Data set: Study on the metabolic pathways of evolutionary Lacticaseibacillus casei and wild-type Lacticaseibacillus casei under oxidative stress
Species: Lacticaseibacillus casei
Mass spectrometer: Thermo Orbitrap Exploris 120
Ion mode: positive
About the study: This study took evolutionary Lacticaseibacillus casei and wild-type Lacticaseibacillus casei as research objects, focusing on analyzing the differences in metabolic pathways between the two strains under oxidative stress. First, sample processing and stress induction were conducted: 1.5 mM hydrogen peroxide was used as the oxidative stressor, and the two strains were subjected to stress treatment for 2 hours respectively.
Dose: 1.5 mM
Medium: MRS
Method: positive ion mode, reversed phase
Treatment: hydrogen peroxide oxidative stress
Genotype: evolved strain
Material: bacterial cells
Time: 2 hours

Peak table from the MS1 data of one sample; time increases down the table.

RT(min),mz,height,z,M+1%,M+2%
1.33,276.1552,7.7e6,1,14,-
1.33,111.0202,5.0e6,-,-,-
1.33,199.9878,2.0e6,-,-,-
1.33,168.1229,3.3e6,-,-,-
1.33,196.1542,3.1e6,-,-,-
1.33,175.0865,2.6e6,-,-,-
1.34,151.0964,1.5e7,1,7,-
1.34,173.0783,5.4e6,1,10,-
1.34,282.1909,4.6e6,1,15,-
1.34,89.0597,2.0e6,-,-,-
1.34,113.9636,2.5e6,-,-,-
1.34,144.1018,1.9e6,-,-,-
1.35,371.2401,2.4e6,1,19,-
1.35,199.1076,2.2e6,-,-,-
1.35,361.1718,3.7e6,1,17,-
1.36,98.5120,1.5e7,-,-,-
1.36,195.1232,3.9e6,2,17,-
1.36,389.2394,2.2e6,1,17,-
1.37,110.0200,1.1e7,-,-,-
1.37,306.1659,5.9e6,1,12,-
1.37,90.5069,3.9e6,-,-,-
1.37,345.2131,1.9e6,-,-,-
1.37,385.1954,1.5e7,2,44,-
1.37,357.2132,5.2e6,1,19,-
1.37,317.2183,2.5e6,-,-,-
1.37,173.1158,2.2e6,2,17,-
1.38,320.1716,5.1e6,-,-,-
1.38,280.1292,2.8e6,1,14,-
1.38,214.1186,2.3e6,-,-,-
1.39,530.2573,2.5e6,-,-,-
1.39,436.6900,2.5e6,1,15,-
1.39,250.1655,2.2e6,-,-,-
1.40,187.1440,3.3e6,2,20,-
1.41,203.1390,7.1e6,1,10,-
1.41,348.1765,2.2e6,1,17,-
1.41,440.2253,6.3e6,1,20,-
1.42,228.1706,2.2e6,-,-,-
1.42,98.5120,1.4e7,-,-,-
1.42,99.5122,2.8e6,-,-,-
1.42,144.0655,2.4e6,-,-,-
1.42,297.1016,1.2e7,1,13,4
1.42,304.1503,6.7e6,1,12,-
1.42,600.2624,2.9e6,1,27,7
1.43,365.1920,3.3e6,1,21,-
1.43,423.1973,3.0e6,1,17,-
1.44,98.5120,1.4e7,-,-,-
1.44,630.2730,2.9e6,-,-,-
1.45,543.2409,8.5e6,1,28,-
1.45,269.1131,3.4e6,1,13,-
1.45,347.1926,2.1e6,1,18,-
1.46,272.1240,4.5e6,2,28,-
1.46,588.2634,4.5e6,-,-,-
1.47,587.2610,5.8e6,-,-,-
1.47,233.1131,2.5e6,-,-,-
1.47,213.0869,1.0e7,1,11,-
1.47,313.6482,4.6e6,2,30,-
1.48,195.0764,2.6e6,1,11,-
1.48,290.1347,1.0e7,1,12,2
1.48,473.2355,9.5e6,1,23,-
1.48,412.7167,2.7e6,-,-,-
1.49,351.1762,3.7e6,1,12,-
1.49,359.1926,2.3e6,-,-,-
1.50,296.1241,3.2e6,1,16,-
1.51,335.6432,4.5e6,2,28,-
1.51,245.0954,4.5e6,1,12,-
1.51,276.1553,3.4e6,1,11,-
1.51,263.1733,2.7e6,-,-,-
1.51,337.1606,2.1e6,1,16,-
1.51,371.1561,2.1e6,1,13,-
1.51,246.2063,2.8e6,1,18,-
1.52,214.1185,2.0e6,2,21,-
1.54,375.1876,3.7e6,1,17,-
1.54,393.2112,2.0e6,-,-,-
1.54,294.1812,2.5e6,1,14,-
1.57,345.2133,5.1e6,1,15,-
1.57,346.1974,4.8e6,1,14,-
1.57,88.5091,2.8e6,-,-,-
1.57,219.6153,2.1e6,2,28,-
1.57,253.1183,7.1e6,1,15,-
1.58,443.2250,3.9e6,1,22,-
1.59,256.1768,1.0e7,1,11,-
1.60,368.1452,2.0e6,1,20,-
1.61,317.1820,4.6e6,1,15,-
1.61,144.0478,2.2e6,-,-,-
1.61,186.9562,4.9e6,-,-,-
1.61,400.2191,3.2e6,1,22,-
1.61,430.2296,2.9e6,1,20,-
1.62,334.1609,3.8e6,-,-,-
1.63,631.2760,2.3e6,1,37,10
1.63,226.1186,2.1e6,1,9,-
1.63,401.6881,3.7e6,2,36,-
1.64,348.1765,2.0e6,1,21,-
1.64,304.1504,5.3e6,1,12,-
1.64,531.2411,1.2e7,1,26,6
1.67,283.1289,6.0e6,1,14,-
1.67,182.0812,9.9e6,1,10,-
1.68,294.1450,5.4e6,1,15,-
1.68,251.1026,2.0e6,1,16,-
1.69,260.1606,2.6e6,1,11,-
1.69,318.1661,2.4e6,-,-,-
1.69,356.6848,2.1e6,-,-,-
1.70,385.2198,2.5e6,-,-,-
1.70,176.1050,2.0e6,2,17,-
1.72,485.2356,5.5e6,-,-,-
1.72,276.1554,4.3e6,1,11,-
1.72,212.0004,2.8e6,-,-,-
1.72,254.6475,2.7e6,2,25,-
1.72,610.2834,2.4e6,-,-,-
1.73,99.0441,4.4e6,1,5,-
1.74,343.1976,3.9e6,1,20,-
1.74,480.7265,3.0e6,-,-,-
1.74,351.1761,2.6e6,1,16,-
1.74,297.1083,2.2e6,-,-,-
1.74,332.1816,2.0e6,-,-,-
1.76,480.2251,6.9e6,1,15,-
1.76,298.1145,2.2e6,-,-,-
1.76,247.1288,7.4e6,1,14,-
1.78,157.0972,4.8e6,1,8,-
1.78,267.1339,3.8e6,1,15,-
1.78,113.9637,3.1e6,-,-,-
1.78,318.2024,2.3e6,1,16,-
1.78,181.1259,2.1e6,2,17,-
1.80,347.1925,9.6e6,1,15,3
1.80,416.1958,3.5e6,2,46,-
1.82,199.1077,5.2e6,1,11,-
1.84,276.1553,4.7e6,1,12,-
1.85,90.0084,2.7e6,-,-,-
1.85,110.0200,1.0e7,-,-,-
1.85,329.1819,9.9e6,1,14,-
1.85,345.2245,2.6e6,1,16,-
1.85,297.1082,2.2e6,-,-,-
1.86,290.1710,5.4e6,1,14,-
1.86,281.1132,5.2e6,-,-,-
1.87,184.1122,5.7e6,-,-,-
1.87,98.5120,1.5e7,-,-,-
1.87,158.9613,9.1e6,-,-,-
1.87,209.1263,2.8e6,2,21,-
1.88,366.2136,4.5e6,1,21,-
1.88,253.1295,5.8e6,1,12,-
1.89,260.1604,9.2e6,1,11,-
1.89,282.1194,3.3e6,1,12,-
1.89,499.2513,2.9e6,1,30,-
1.89,199.1133,2.7e6,2,18,-
1.90,188.1280,2.1e6,1,13,-
1.91,348.1765,3.4e6,1,15,-
1.91,603.2560,2.3e6,1,32,10
1.92,98.5120,1.4e7,-,-,-
1.92,304.1503,2.2e6,-,-,-
1.93,470.2358,1.5e7,2,48,-
1.93,568.2726,2.3e6,-,-,-
1.94,359.2289,4.2e6,1,19,-
1.94,334.1973,2.0e6,-,-,-
1.95,318.1660,4.7e6,1,16,-
1.95,375.1874,2.0e6,-,-,-
1.96,288.1918,9.5e6,1,14,-
1.96,209.0920,4.6e6,1,13,-
1.97,110.0200,9.6e6,-,-,-
1.97,376.1016,4.1e6,1,15,-
1.97,98.5120,1.5e7,-,-,-
1.97,132.1018,9.2e6,-,-,-
1.97,118.0862,8.2e6,-,-,-
1.97,246.1447,7.5e6,1,13,-
1.97,318.2023,3.9e6,1,15,-
1.97,305.1534,2.0e6,-,-,-
1.98,320.1816,8.0e6,1,16,-
1.98,332.1815,7.2e6,1,14,-
1.98,141.9586,6.7e6,1,4,-
1.98,334.1608,3.2e6,1,14,-
1.99,322.1740,3.0e6,2,32,-
1.99,362.1921,3.0e6,1,32,-
1.99,390.1871,5.9e6,1,14,13
2.00,237.6370,3.0e6,2,26,-
2.00,556.2724,2.9e6,-,-,-
2.00,512.2542,2.0e6,-,-,-
2.01,310.1284,1.2e7,1,16,-
2.01,410.1742,1.3e7,1,22,6
2.01,131.0490,7.7e6,-,-,-
2.01,290.1707,4.1e6,1,13,-
2.01,265.1545,2.3e6,-,-,-
2.02,286.1760,1.5e7,1,17,-
2.02,181.0969,3.7e6,-,-,-
2.02,219.1339,3.6e6,-,-,-
2.02,714.2345,2.3e6,-,-,-
2.02,103.0541,1.0e7,1,13,-
2.02,131.0490,8.4e6,1,11,-
2.02,511.2509,7.5e6,-,-,-
2.02,107.0491,4.1e6,1,10,-
2.02,549.1557,2.2e6,-,-,-
2.03,167.0831,6.7e6,-,-,-
2.03,167.0834,6.5e6,-,-,-
2.03,266.0110,4.9e6,1,10,14
2.03,348.1765,4.8e6,1,17,-
2.03,473.2351,3.7e6,1,26,-
2.03,550.1626,3.2e6,1,30,20
2.03,276.1553,2.9e6,-,-,-
2.03,227.1024,2.5e6,-,-,-
2.03,149.0597,9.8e6,1,10,-
2.04,98.5120,8.0e6,-,-,-
2.04,331.1649,2.1e6,1,29,-
2.05,90.0083,2.2e6,-,-,-
